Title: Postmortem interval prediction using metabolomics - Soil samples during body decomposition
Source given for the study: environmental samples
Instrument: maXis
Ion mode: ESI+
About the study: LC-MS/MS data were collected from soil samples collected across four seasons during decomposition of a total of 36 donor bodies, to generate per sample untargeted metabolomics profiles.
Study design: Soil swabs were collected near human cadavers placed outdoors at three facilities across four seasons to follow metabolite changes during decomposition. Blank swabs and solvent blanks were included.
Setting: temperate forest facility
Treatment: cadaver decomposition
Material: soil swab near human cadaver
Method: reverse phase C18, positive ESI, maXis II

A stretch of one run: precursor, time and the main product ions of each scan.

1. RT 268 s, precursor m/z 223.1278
    223.127 = 100
    95.085 = 5
    101.067 = 5
    179.952 = 4
    161.091 = 4
    205.148 = 3
    150.125 = 2

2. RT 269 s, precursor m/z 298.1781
    132.081 = 100
    221.123 = 10
    257.220 = 9
    133.075 = 9
    223.131 = 7
    278.223 = 7
    82.914 = 7
    244.069 = 7
    279.233 = 7
    93.058 = 6

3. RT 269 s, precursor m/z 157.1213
    139.108 = 100
    97.104 = 38
    111.102 = 22
    95.078 = 21
    93.073 = 18
    121.094 = 18
    95.092 = 17
    110.103 = 17
    111.123 = 16
    140.106 = 10

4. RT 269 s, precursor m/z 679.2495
    365.132 = 100
    337.102 = 57
    366.138 = 23
    338.099 = 9
    367.139 = 6
    365.047 = 4
    365.184 = 3
    244.100 = 3
    368.134 = 2
    677.380 = 2

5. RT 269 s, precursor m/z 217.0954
    217.093 = 100
    201.140 = 19
    105.038 = 18
    177.064 = 13
    177.089 = 12
    169.122 = 11
    160.997 = 9
    163.149 = 8
    184.088 = 8
    168.065 = 7

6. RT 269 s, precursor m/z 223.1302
    99.042 = 100
    195.122 = 82
    165.145 = 75
    216.969 = 75
    125.020 = 68
    187.124 = 54

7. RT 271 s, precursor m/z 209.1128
    209.116 = 100
    149.055 = 28
    105.023 = 10
    149.015 = 9
    200.048 = 6
    114.092 = 6
    125.094 = 6
    135.116 = 4
    163.103 = 4

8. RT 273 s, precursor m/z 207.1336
    207.136 = 100
    163.112 = 13
    95.085 = 12
    190.148 = 12
    181.080 = 4

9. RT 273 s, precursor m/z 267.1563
    267.152 = 100
    124.123 = 13
    191.102 = 11
    265.173 = 11
    203.026 = 11
    125.091 = 10
    201.046 = 10
    265.134 = 8
    158.990 = 8
    155.074 = 8

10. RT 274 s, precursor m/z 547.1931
    337.103 = 100
    233.078 = 17
    338.108 = 12
    338.061 = 6
    267.144 = 6
    338.045 = 6
    247.105 = 5
    296.195 = 5
    151.059 = 4
    339.105 = 4

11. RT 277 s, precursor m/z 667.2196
    353.098 = 100
    337.106 = 66
    354.101 = 14
    338.110 = 6
    326.223 = 6
    351.177 = 6
    339.111 = 5
    371.150 = 5
    365.130 = 4
    355.067 = 3

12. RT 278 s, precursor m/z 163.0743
    163.077 = 100
    105.035 = 41
    105.018 = 13

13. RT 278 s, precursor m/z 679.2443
    365.135 = 100
    337.104 = 46
    366.136 = 23
    338.098 = 7
    339.103 = 4
    335.180 = 2
    337.014 = 2
    338.038 = 2
    222.050 = 2
    237.083 = 2

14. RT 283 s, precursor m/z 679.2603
    365.134 = 100
    337.105 = 38
    366.134 = 18
    338.103 = 5
    367.145 = 4
    366.079 = 2
    365.228 = 2

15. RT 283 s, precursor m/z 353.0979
    149.096 = 100
    351.251 = 68
    351.187 = 60
    137.136 = 57
    163.079 = 54
    351.141 = 51
    184.060 = 48
    221.112 = 47
    301.137 = 47
    317.204 = 44

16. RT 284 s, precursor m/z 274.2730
    113.061 = 100
    219.097 = 92
    255.113 = 89
    213.068 = 73
    116.071 = 72
    203.040 = 71
    257.099 = 59
    241.062 = 56
    238.163 = 53
    169.076 = 51

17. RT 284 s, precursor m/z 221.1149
    221.115 = 100
    177.052 = 33
    169.098 = 20
    215.021 = 16
    149.014 = 15
    161.098 = 14

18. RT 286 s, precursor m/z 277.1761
    277.173 = 100
    171.139 = 49
    171.120 = 20
    163.157 = 7
    171.084 = 7
    235.164 = 7
    172.138 = 6
    275.168 = 6
    275.279 = 6
    165.161 = 5

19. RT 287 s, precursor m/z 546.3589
    546.359 = 100
    337.103 = 26
    233.086 = 4
    338.103 = 4
    349.186 = 1
    277.172 = 1
    338.040 = 1
    234.083 = 1
    529.286 = 1
    335.205 = 1

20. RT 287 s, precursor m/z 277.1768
    277.179 = 100
    171.137 = 56
    275.190 = 8
    207.181 = 6
    203.083 = 6
    259.022 = 6
    171.073 = 6
    275.166 = 5
    151.109 = 5
    235.093 = 5

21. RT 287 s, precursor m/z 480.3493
    198.179 = 100
    233.074 = 76
    233.019 = 29
    241.182 = 26
    181.086 = 21
    210.131 = 17
    159.085 = 16
    257.076 = 16
    131.089 = 16
    377.158 = 16

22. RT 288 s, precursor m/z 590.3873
    590.382 = 100
    323.133 = 7
    338.105 = 7
    287.157 = 5
    337.099 = 5
    587.338 = 5
    341.139 = 5
    347.166 = 5
    342.192 = 4
    181.975 = 4

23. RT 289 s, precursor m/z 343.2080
    343.207 = 100
    163.075 = 20
    326.268 = 19
    308.257 = 4
    327.270 = 3
    280.260 = 3
    224.234 = 2
    164.075 = 2
    290.247 = 2
    309.245 = 1

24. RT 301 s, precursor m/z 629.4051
    171.136 = 100
    629.413 = 21
    172.139 = 12
    133.081 = 3
    177.111 = 3
    337.119 = 2
    283.173 = 2
    303.230 = 2
    171.080 = 2
    117.073 = 2

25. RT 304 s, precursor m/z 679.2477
    365.134 = 100
    337.103 = 43
    366.134 = 23
    338.107 = 7
    367.114 = 3
    677.398 = 3
    339.104 = 3
    365.026 = 3
    677.357 = 2
    677.314 = 2

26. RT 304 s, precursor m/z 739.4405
    739.437 = 100
    398.164 = 8
    425.260 = 7
    171.138 = 7
    425.220 = 7
    213.111 = 6
    377.186 = 6
    267.053 = 6
    308.148 = 6
    440.091 = 6

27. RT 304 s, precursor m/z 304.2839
    304.281 = 100
    268.263 = 15
    213.093 = 13
    153.123 = 11
    165.089 = 11
    105.038 = 11
    145.082 = 10
    286.285 = 10
    201.123 = 10
    288.168 = 10

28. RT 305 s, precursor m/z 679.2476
    365.135 = 100
    337.103 = 55
    366.140 = 23
    338.107 = 16
    366.106 = 8
    336.987 = 3
    337.016 = 3
    335.226 = 3
    364.981 = 2
    677.326 = 2

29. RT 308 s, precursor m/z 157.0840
    157.084 = 100
    99.089 = 9
    129.096 = 8
    96.029 = 3

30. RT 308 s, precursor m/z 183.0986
    183.101 = 100
    143.105 = 11
    179.987 = 10
    164.070 = 10
    167.029 = 9
    97.965 = 8
    166.085 = 8

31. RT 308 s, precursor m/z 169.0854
    169.086 = 100
    107.082 = 19
    123.083 = 15
    133.090 = 12
    95.078 = 11
    105.081 = 5

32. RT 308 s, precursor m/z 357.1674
    357.167 = 100
    163.075 = 29
    355.278 = 22
    117.075 = 13
    179.068 = 12
    191.073 = 11
    355.148 = 11
    147.083 = 11
    233.081 = 10
    163.041 = 9

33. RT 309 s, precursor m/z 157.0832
    157.085 = 100
    139.076 = 12
    96.091 = 6
    139.097 = 4

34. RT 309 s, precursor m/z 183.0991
    183.099 = 100
    159.958 = 9
    141.133 = 9
    119.083 = 7
    154.001 = 6

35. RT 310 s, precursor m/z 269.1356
    219.055 = 100
    267.234 = 87
    229.203 = 75
    251.195 = 74
    99.047 = 66
    169.115 = 60
    264.086 = 59
    254.200 = 57
    208.118 = 54
    211.209 = 51

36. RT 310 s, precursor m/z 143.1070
    143.109 = 100
    131.976 = 27
    97.106 = 18
    82.049 = 16

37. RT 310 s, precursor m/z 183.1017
    183.098 = 100
    165.071 = 13
    165.123 = 10
    97.057 = 10
    159.962 = 8
    159.939 = 8
    133.972 = 6

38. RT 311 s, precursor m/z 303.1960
    149.093 = 100
    93.068 = 40
    269.210 = 29
    285.229 = 27
    251.200 = 26
    235.002 = 24
    252.202 = 22
    131.086 = 22
    139.068 = 22
    150.108 = 20

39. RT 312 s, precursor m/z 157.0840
    157.083 = 100
    138.097 = 22
    98.071 = 21
    101.065 = 20

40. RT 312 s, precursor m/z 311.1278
    292.204 = 100
    293.970 = 67
    105.021 = 66
    291.202 = 66
    295.219 = 60
    309.178 = 60
    277.222 = 57
    275.210 = 55
    173.122 = 55
    165.132 = 49

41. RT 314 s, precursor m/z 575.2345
    337.106 = 100
    365.135 = 50
    261.110 = 46
    338.106 = 18
    573.315 = 9
    267.161 = 9
    335.212 = 9
    262.116 = 9
    365.089 = 6
    311.112 = 6

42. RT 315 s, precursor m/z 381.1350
    381.133 = 100
    379.190 = 11
    171.064 = 7
    379.255 = 7
    185.156 = 6
    298.163 = 5
    352.154 = 5
    239.163 = 5
    354.125 = 4
    157.081 = 4

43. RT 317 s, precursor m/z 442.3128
    442.312 = 100
    233.074 = 14
    299.254 = 9
    440.267 = 8
    314.267 = 4
    231.078 = 3
    391.323 = 3
    389.167 = 2
    300.257 = 2
    116.006 = 2

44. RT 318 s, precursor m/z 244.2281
    183.174 = 100
    227.192 = 74
    137.098 = 67
    169.104 = 51
    97.069 = 50
    183.052 = 46
    99.081 = 44
    125.097 = 43
    214.987 = 43
    127.069 = 40

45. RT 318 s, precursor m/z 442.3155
    442.310 = 100
    299.252 = 40
    233.078 = 12
    208.137 = 8
    301.266 = 7
    243.093 = 6
    149.057 = 6
    440.279 = 6
    425.000 = 6
    237.055 = 5

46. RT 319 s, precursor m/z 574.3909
    574.389 = 100
    337.105 = 12
    365.134 = 7
    261.111 = 6
    366.138 = 3
    217.098 = 3
    262.115 = 2
    335.221 = 2
    227.130 = 2
    261.068 = 2

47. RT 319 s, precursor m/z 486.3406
    486.340 = 100
    311.265 = 24
    392.209 = 16
    132.076 = 11
    261.107 = 11
    371.192 = 10
    312.226 = 10
    159.083 = 9
    312.261 = 9
    355.090 = 9

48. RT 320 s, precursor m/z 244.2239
    244.225 = 100
    123.114 = 28
    195.134 = 22
    185.129 = 19
    125.095 = 18
    166.089 = 18
    173.056 = 18
    207.148 = 15
    225.144 = 12

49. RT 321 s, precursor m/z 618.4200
    618.417 = 100
    261.130 = 10
    616.398 = 4
    337.105 = 4
    305.159 = 3
    579.152 = 3
    365.147 = 3
    221.072 = 3
    261.077 = 3
    358.300 = 3

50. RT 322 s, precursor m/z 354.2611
    354.258 = 100
    149.058 = 10
    206.027 = 6
    352.261 = 6
    161.103 = 5
    247.201 = 5
    173.136 = 5
    211.094 = 5
    322.094 = 5
    224.053 = 5

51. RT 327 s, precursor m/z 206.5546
    105.035 = 100
    197.009 = 8

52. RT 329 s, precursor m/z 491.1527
    334.089 = 100
    475.105 = 71
    160.993 = 52
    149.060 = 51
    105.031 = 40
    267.050 = 35
    371.078 = 27
    285.065 = 26
    476.105 = 23
    345.061 = 23

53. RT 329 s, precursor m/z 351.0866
    351.082 = 100
    261.225 = 40
    137.130 = 28
    349.198 = 26
    99.065 = 22
    285.069 = 21
    199.148 = 20
    243.216 = 20
    267.201 = 19
    171.143 = 19

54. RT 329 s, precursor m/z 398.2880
    301.250 = 100
    215.019 = 99
    267.047 = 89
    109.102 = 80
    209.147 = 76
    371.048 = 74
    232.940 = 69
    272.062 = 66
    309.140 = 64
    296.174 = 63

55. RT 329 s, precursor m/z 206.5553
    105.030 = 100
    189.123 = 32
    106.040 = 31
    178.992 = 30
    189.043 = 30
    166.123 = 27
    195.034 = 25
    104.951 = 24
    197.005 = 10

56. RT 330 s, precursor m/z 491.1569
    105.034 = 100
    149.063 = 72
    475.109 = 68
    334.100 = 65
    371.087 = 47
    345.062 = 42
    160.974 = 39
    160.997 = 37
    475.047 = 37
    337.117 = 35

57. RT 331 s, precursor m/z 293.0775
    293.076 = 100
    291.195 = 21
    151.103 = 9
    105.021 = 8
    149.053 = 7
    157.062 = 7
    276.247 = 6
    215.016 = 6
    277.213 = 4
    231.100 = 3

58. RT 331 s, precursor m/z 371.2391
    371.242 = 100
    189.105 = 20
    171.099 = 19
    107.086 = 18
    149.061 = 18
    369.252 = 17
    269.110 = 16
    121.071 = 15
    179.060 = 15
    369.219 = 15

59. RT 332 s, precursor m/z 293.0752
    293.076 = 100
    275.172 = 13
    291.148 = 11
    274.227 = 11
    288.154 = 10
    185.116 = 9
    107.085 = 7
    290.993 = 7
    149.050 = 6
    169.099 = 3

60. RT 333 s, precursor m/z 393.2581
    393.263 = 100
    233.085 = 15
    153.124 = 14
    189.022 = 12
    271.164 = 12
    98.986 = 12
    375.244 = 12
    280.111 = 11
    364.233 = 11
    197.128 = 9

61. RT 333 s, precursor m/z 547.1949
    337.103 = 100
    233.077 = 11
    338.103 = 11
    184.072 = 8
    545.315 = 6
    337.030 = 6
    338.067 = 5
    243.130 = 4
    544.334 = 3
    337.233 = 3

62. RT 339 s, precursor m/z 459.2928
    459.288 = 100
    171.120 = 10
    259.149 = 9
    233.063 = 8
    260.142 = 7
    97.104 = 7
    231.066 = 7
    425.306 = 7
    128.981 = 6
    123.085 = 6

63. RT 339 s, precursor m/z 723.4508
    723.447 = 100
    337.098 = 12
    721.372 = 8
    721.461 = 8
    407.112 = 6
    361.199 = 5
    351.220 = 4
    391.253 = 4
    569.357 = 4
    250.123 = 4

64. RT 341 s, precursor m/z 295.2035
    98.985 = 100
    253.144 = 18
    293.203 = 13
    183.071 = 8
    221.121 = 8
    293.159 = 7
    141.086 = 7
    277.218 = 7
    293.129 = 7
    256.227 = 5

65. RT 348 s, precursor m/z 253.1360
    237.225 = 100
    202.980 = 71
    181.159 = 69
    171.113 = 66
    97.063 = 62
    191.093 = 59
    191.162 = 51
    219.218 = 51
    134.094 = 48
    157.118 = 46

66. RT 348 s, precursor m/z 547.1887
    337.103 = 100
    261.110 = 23
    338.108 = 19
    545.321 = 9
    339.107 = 7
    149.959 = 7
    233.080 = 6
    227.129 = 6
    529.338 = 6
    149.049 = 5

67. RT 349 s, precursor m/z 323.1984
    136.997 = 100
    211.068 = 71
    193.063 = 67
    267.106 = 39
    139.112 = 35
    321.184 = 33
    268.139 = 31
    267.160 = 30
    156.015 = 27
    141.074 = 25

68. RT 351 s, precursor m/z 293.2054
    259.226 = 100
    163.114 = 95
    186.121 = 86
    211.104 = 82
    247.203 = 78
    291.156 = 78
    155.099 = 77
    177.122 = 74
    257.157 = 68
    247.144 = 65

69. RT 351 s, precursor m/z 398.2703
    164.107 = 100
    398.267 = 37
    165.110 = 12
    99.045 = 3
    275.236 = 2
    339.160 = 2
    371.195 = 2
    351.171 = 2

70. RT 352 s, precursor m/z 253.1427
    253.145 = 100
    237.222 = 24
    213.111 = 17
    227.166 = 16
    123.109 = 15
    176.080 = 14
    207.203 = 14
    139.107 = 12
    191.085 = 12
    219.238 = 12

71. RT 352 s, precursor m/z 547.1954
    337.102 = 100
    338.109 = 39
    233.079 = 15
    337.039 = 10
    545.303 = 8
    338.001 = 7
    261.107 = 5
    339.090 = 4
    509.301 = 4
    234.091 = 4

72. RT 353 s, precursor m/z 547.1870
    337.105 = 100
    338.106 = 25
    233.078 = 11
    545.347 = 7
    312.157 = 7
    234.082 = 6
    338.066 = 5
    253.135 = 3
    255.107 = 3
    261.110 = 3

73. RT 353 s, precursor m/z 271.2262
    225.218 = 100
    107.086 = 86
    207.200 = 83
    149.065 = 82
    78.918 = 79
    95.081 = 77
    137.132 = 73
    252.060 = 70
    176.150 = 69
    110.102 = 68

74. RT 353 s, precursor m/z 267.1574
    267.156 = 100
    235.088 = 20
    221.186 = 19
    251.204 = 16
    98.096 = 16
    265.130 = 16
    135.112 = 14
    182.157 = 14
    165.099 = 13
    127.074 = 7

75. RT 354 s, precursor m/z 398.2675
    164.107 = 100
    398.267 = 38
    165.109 = 8
    93.061 = 3
    226.199 = 3
    224.133 = 2
    149.076 = 2

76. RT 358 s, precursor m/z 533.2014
    105.034 = 100
    531.359 = 91
    503.132 = 83
    362.137 = 80
    386.327 = 45
    530.367 = 38
    163.075 = 37
    521.156 = 35
    342.303 = 35
    504.129 = 34

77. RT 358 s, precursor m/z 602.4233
    261.107 = 100
    365.127 = 85
    602.416 = 81
    366.141 = 17
    262.112 = 13
    221.126 = 7
    227.209 = 7
    367.132 = 7
    310.284 = 6
    337.082 = 6

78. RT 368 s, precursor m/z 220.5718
    163.076 = 100
    105.034 = 70
    163.011 = 22
    203.122 = 19
    106.041 = 15
    171.021 = 14
    196.025 = 14
    164.059 = 13
    182.987 = 11
    215.006 = 10

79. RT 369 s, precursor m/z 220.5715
    163.078 = 100
    160.987 = 16
    215.013 = 15
    105.034 = 14
    197.995 = 11
    179.014 = 8
    164.090 = 8
    106.038 = 6
    163.820 = 3

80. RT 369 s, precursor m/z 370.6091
    163.075 = 100
    105.032 = 54
    164.076 = 13
    368.143 = 12
    163.042 = 8
    100.108 = 6
    316.998 = 5
    368.251 = 5
    281.034 = 5
    351.264 = 5

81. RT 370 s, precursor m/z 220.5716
    163.075 = 100
    105.034 = 38
    164.080 = 13
    160.993 = 13
    218.065 = 10

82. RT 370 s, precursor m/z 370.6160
    163.076 = 100
    105.037 = 31
    164.079 = 24
    83.086 = 19
    353.271 = 15
    368.136 = 14
    171.056 = 14
    99.076 = 13
    180.105 = 12
    183.119 = 12

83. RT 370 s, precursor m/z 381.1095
    381.110 = 100
    379.202 = 29
    179.179 = 27
    364.194 = 25
    83.089 = 20
    379.137 = 20
    237.186 = 17
    177.111 = 17
    225.143 = 14
    364.160 = 9

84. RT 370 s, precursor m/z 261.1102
    129.036 = 100
    121.106 = 82
    98.103 = 75
    243.165 = 73
    259.095 = 69
    185.108 = 64
    147.066 = 61
    215.023 = 60
    186.125 = 57
    259.160 = 21

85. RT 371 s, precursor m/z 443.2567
    227.202 = 100
    443.259 = 18
    228.205 = 10
    228.170 = 8
    184.173 = 5
    89.060 = 5
    441.300 = 4
    105.030 = 3
    177.099 = 3
    133.088 = 3

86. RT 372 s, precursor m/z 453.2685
    227.200 = 100
    453.267 = 40
    133.087 = 27
    228.205 = 19
    177.108 = 7
    221.143 = 5
    183.174 = 5
    89.061 = 4
    327.199 = 4
    441.268 = 3

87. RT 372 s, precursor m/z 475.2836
    227.201 = 100
    475.284 = 43
    228.203 = 22
    236.151 = 14
    175.096 = 10
    473.277 = 10
    221.134 = 10
    133.082 = 9
    183.160 = 9
    207.051 = 8

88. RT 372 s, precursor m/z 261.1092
    261.106 = 100
    136.083 = 17
    107.087 = 17
    189.094 = 17
    93.073 = 16
    147.082 = 15
    122.064 = 13
    163.035 = 9

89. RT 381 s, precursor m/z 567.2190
    567.216 = 100
    227.200 = 12
    347.107 = 11
    445.186 = 6
    565.350 = 4
    565.315 = 4
    553.405 = 3
    348.109 = 2
    227.146 = 2
    553.368 = 2

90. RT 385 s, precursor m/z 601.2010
    601.202 = 100
    365.130 = 20
    233.070 = 9
    261.107 = 7
    381.094 = 6
    227.203 = 4
    366.132 = 4
    228.195 = 3
    211.112 = 2
    133.094 = 2

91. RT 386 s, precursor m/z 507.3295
    507.327 = 100
    227.200 = 16
    505.324 = 3
    505.303 = 3
    421.218 = 3
    259.086 = 3
    243.123 = 2
    133.072 = 2
    170.139 = 2
    261.088 = 2

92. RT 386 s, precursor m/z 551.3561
    551.355 = 100
    227.199 = 30
    549.331 = 6
    337.098 = 6
    133.082 = 5
    548.326 = 5
    98.985 = 4
    188.070 = 4
    228.201 = 4
    221.113 = 3

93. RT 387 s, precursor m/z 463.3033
    463.302 = 100
    227.198 = 24
    191.096 = 3
    333.241 = 3
    261.062 = 2
    279.104 = 2
    378.205 = 2
    153.059 = 2
    351.206 = 2
    335.134 = 2

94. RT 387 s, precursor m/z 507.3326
    507.327 = 100
    227.200 = 21
    89.058 = 6
    170.148 = 5
    133.079 = 4
    505.312 = 4
    199.077 = 4
    209.133 = 4
    187.039 = 4
    186.178 = 4

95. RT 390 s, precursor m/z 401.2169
    399.276 = 100
    163.075 = 96
    169.014 = 93
    271.082 = 72
    299.143 = 51
    215.018 = 49
    187.024 = 45
    243.089 = 43
    169.082 = 34
    272.081 = 28

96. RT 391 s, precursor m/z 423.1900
    180.994 = 100
    377.254 = 82
    227.199 = 75
    421.285 = 71
    198.991 = 62
    255.071 = 56
    362.178 = 54
    228.195 = 51
    233.093 = 48
    421.369 = 46

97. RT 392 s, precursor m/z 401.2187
    399.309 = 100
    163.075 = 59
    399.264 = 59
    399.227 = 26
    325.165 = 26
    251.170 = 24
    399.199 = 23
    169.016 = 21
    208.079 = 19
    397.186 = 18

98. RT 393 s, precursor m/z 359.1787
    163.075 = 100
    359.180 = 90
    164.073 = 12
    163.038 = 10
    133.082 = 10
    177.083 = 9
    233.075 = 9
    141.083 = 9
    254.246 = 9
    300.249 = 7

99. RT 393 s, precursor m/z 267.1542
    186.102 = 100
    166.120 = 77
    251.210 = 74
    123.042 = 73
    207.110 = 60

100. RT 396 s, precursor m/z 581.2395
    581.235 = 100
    361.131 = 18
    163.077 = 18
    241.220 = 12
    267.130 = 11
    267.158 = 11
    149.057 = 11
    361.164 = 8
    578.306 = 7
    362.137 = 7
